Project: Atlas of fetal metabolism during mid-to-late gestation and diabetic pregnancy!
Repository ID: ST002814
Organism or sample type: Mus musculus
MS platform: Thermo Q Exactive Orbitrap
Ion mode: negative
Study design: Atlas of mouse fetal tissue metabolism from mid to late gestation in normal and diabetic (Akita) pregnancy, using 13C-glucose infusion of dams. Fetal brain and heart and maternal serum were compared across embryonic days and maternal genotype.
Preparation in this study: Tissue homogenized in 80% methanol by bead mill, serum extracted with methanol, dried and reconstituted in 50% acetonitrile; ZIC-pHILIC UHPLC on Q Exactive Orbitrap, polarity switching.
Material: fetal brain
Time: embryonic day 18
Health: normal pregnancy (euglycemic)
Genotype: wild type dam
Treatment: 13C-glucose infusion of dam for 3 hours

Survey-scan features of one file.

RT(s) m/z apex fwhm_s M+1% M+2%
620 262.953 7.2e4 16 - -
620 313.004 5.5e4 43 - -
620 351.056 5.5e4 16 - -
620 229.046 5.2e4 17 - -
620 228.050 4.9e4 13 - -
620 169.984 4.7e4 17 - -
620 288.949 4.3e4 20 - -
620 322.929 3.0e4 13 - -
620 226.941 2.6e4 30 - -
620 186.964 2.5e4 23 - -
620 140.070 2.2e4 72 - -
620 139.006 1.8e4 30 - -
620 154.946 1.4e4 20 - -
620 364.984 1.1e4 13 - -
624 390.981 2.5e4 37 - -
624 300.039 2.0e4 14 - -
627 348.902 2.0e5 14 - -
627 118.941 2.0e5 21 - -
627 264.942 1.6e5 14 - -
627 401.050 1.5e5 14 - -
627 344.029 1.0e5 14 - -
627 182.935 1.0e5 40 - -
627 282.953 8.4e4 17 - -
627 182.987 7.3e4 17 - -
627 216.918 7.2e4 20 - -
627 271.924 6.9e4 14 - -
627 272.922 6.8e4 14 - -
627 254.903 6.7e4 17 - -
627 194.905 6.3e4 24 - -
627 308.047 5.5e4 24 - -
627 404.042 5.2e4 17 - -
627 158.933 4.7e4 24 - -
627 395.087 4.5e4 24 - -
627 176.932 3.8e4 10 - -
627 97.958 3.7e4 17 - -
627 136.939 3.2e4 21 - -
627 232.883 3.0e4 14 - -
627 152.916 3.0e4 24 - -
627 182.981 2.2e4 73 - -
627 345.023 2.2e4 14 - -
627 238.900 2.0e4 21 - -
627 296.921 2.0e4 14 - -
627 273.001 1.9e4 14 - -
627 218.944 1.9e4 14 - -
627 79.956 1.7e4 54 - -
627 238.890 1.7e4 20 - -
627 134.915 1.7e4 14 - -
627 339.026 1.7e4 14 - -
627 312.007 1.4e4 27 - -
627 314.895 1.1e4 14 - -
631 288.987 2.1e5 17 30 26
631 182.990 1.0e5 95 - -
631 272.914 7.0e4 17 - -
631 275.017 6.1e4 28 26 -
631 336.015 3.1e4 17 - -
631 624.887 2.8e4 21 - -
631 560.937 1.5e4 24 - -
634 78.958 1.4e5 17 - -
634 493.945 6.2e4 21 40 -
634 252.959 5.3e4 24 - -
634 602.906 5.2e4 24 - -
634 539.983 4.7e4 14 - -
634 111.019 4.1e4 38 - -
634 463.984 3.7e4 24 - -
634 220.504 3.3e4 21 - -
634 522.940 3.2e4 24 - -
634 254.990 3.2e4 24 - -
634 542.928 2.9e4 17 - -
634 362.050 2.5e4 24 - -
634 265.467 2.5e4 21 - -
634 323.028 2.5e4 24 - -
634 180.521 2.2e4 17 - -
634 625.185 1.5e4 14 - -
634 273.464 1.5e4 24 - -
634 392.903 1.5e4 21 - -
634 618.881 1.1e4 14 - -
638 402.994 1.5e5 24 13 -
638 130.021 1.3e5 24 - -
638 191.087 9.5e4 34 - -
638 526.909 7.3e4 27 29 -
638 176.018 7.1e4 21 - -
638 463.999 6.8e4 24 - -
638 520.906 5.0e4 27 - -
638 131.025 4.7e4 20 - -
638 473.473 3.5e4 17 - -
638 300.950 2.7e4 27 - -
638 240.976 2.3e4 24 - -
638 542.888 2.2e4 21 - -
638 158.924 2.2e4 24 - -
638 86.031 2.1e4 24 - -
638 290.967 2.0e4 20 - -
638 450.947 1.7e4 14 - -
638 299.955 1.4e4 24 - -
638 548.893 1.4e4 14 - -
638 604.899 1.3e4 17 - -
641 112.011 2.1e5 31 - -
641 372.970 1.7e5 20 30 24
641 191.047 1.6e5 31 - -
641 191.028 1.3e5 31 - -
641 190.948 1.2e5 27 - -
641 113.014 9.7e4 31 - -
641 295.996 9.3e4 24 - -
641 249.145 9.0e4 20 - -
641 297.000 8.2e4 27 - -
641 191.026 8.2e4 31 - -
641 293.997 7.0e4 27 28 20
641 192.050 5.7e4 34 - -
641 191.054 5.2e4 24 - -
641 193.054 4.9e4 27 - -
641 192.031 4.7e4 27 - -
641 191.030 4.4e4 27 - -
641 192.030 4.4e4 24 - -
641 191.950 4.3e4 31 - -
641 128.070 4.3e4 24 - -
641 193.034 4.1e4 27 - -
641 190.982 4.0e4 27 - -
641 371.974 3.9e4 20 - -
641 192.953 3.8e4 31 - -
641 191.001 3.8e4 24 - -
641 191.033 3.4e4 24 - -
641 182.996 3.0e4 59 - -
641 193.033 2.9e4 31 - -
641 298.003 2.9e4 20 - -
641 217.015 2.9e4 17 - -
641 177.022 2.8e4 17 - -
641 215.008 2.7e4 34 - -
641 187.144 2.6e4 24 - -
641 310.978 2.5e4 24 - -
641 310.967 2.5e4 20 - -
641 88.011 2.4e4 27 - -
641 214.986 2.0e4 17 - -
641 192.057 1.9e4 20 - -
641 194.057 1.6e4 24 - -
641 200.993 1.4e4 17 - -
641 191.986 1.3e4 20 - -
641 192.988 1.3e4 20 - -
641 308.978 1.2e4 31 - -
641 519.993 1.1e4 17 - -
644 212.988 1.2e5 24 - -
644 230.999 1.0e5 27 - -
644 182.935 9.6e4 31 - -
644 87.007 9.4e4 38 - -
644 213.001 7.9e4 31 - -
644 213.992 4.3e4 20 - -
644 232.003 3.7e4 24 - -
644 184.932 3.3e4 61 - -
644 214.995 3.3e4 20 - -
644 252.981 3.2e4 27 - -
644 214.004 3.0e4 27 - -
644 233.006 3.0e4 27 - -
644 234.983 2.8e4 34 - -
644 114.017 2.7e4 34 - -
644 246.976 2.2e4 24 - -
644 232.997 1.9e4 20 - -
644 610.089 1.7e4 13 - -
644 338.004 1.3e4 24 - -
644 253.984 1.1e4 17 - -
644 215.999 1.1e4 17 - -
648 191.090 1.7e5 17 - -
648 604.069 1.2e5 20 41 24
648 262.056 1.1e5 20 12 -
648 183.030 9.8e4 24 - -
648 192.092 6.0e4 31 - -
648 366.026 5.9e4 20 - -
648 193.096 5.0e4 27 - -
648 192.013 4.6e4 27 - -
648 607.079 2.7e4 17 - -
648 169.993 1.6e4 21 - -
648 170.495 1.1e4 21 - -
648 332.948 1.1e4 13 - -
651 341.998 1.2e5 31 26 16
651 345.008 1.1e5 31 - -
651 190.992 8.7e4 21 - -
651 191.996 3.1e4 21 - -
651 189.124 3.0e4 24 - -
651 192.998 2.6e4 27 - -
651 361.974 2.2e4 35 - -
651 458.948 2.2e4 56 - -
651 169.491 2.1e4 27 - -
651 398.955 2.0e4 31 - -
651 363.980 1.6e4 27 - -
654 175.024 1.5e5 24 - -
654 205.034 1.3e5 21 - -
654 94.992 6.6e4 77 - -
654 404.130 5.4e4 21 - -
654 260.475 4.2e4 27 - -
654 360.958 1.8e4 56 - -
654 521.956 1.6e4 24 - -
654 235.045 1.5e4 13 - -
654 172.000 1.4e4 27 - -
654 579.953 1.4e4 24 - -
654 154.964 1.3e4 31 - -
658 503.944 1.2e5 24 - -
658 182.938 6.2e4 21 - -
658 525.018 5.4e4 21 - -
658 264.975 4.3e4 27 - -
658 503.959 3.6e4 27 - -
658 252.468 2.5e4 20 - -
658 244.046 2.4e4 24 - -
658 300.457 2.1e4 21 - -
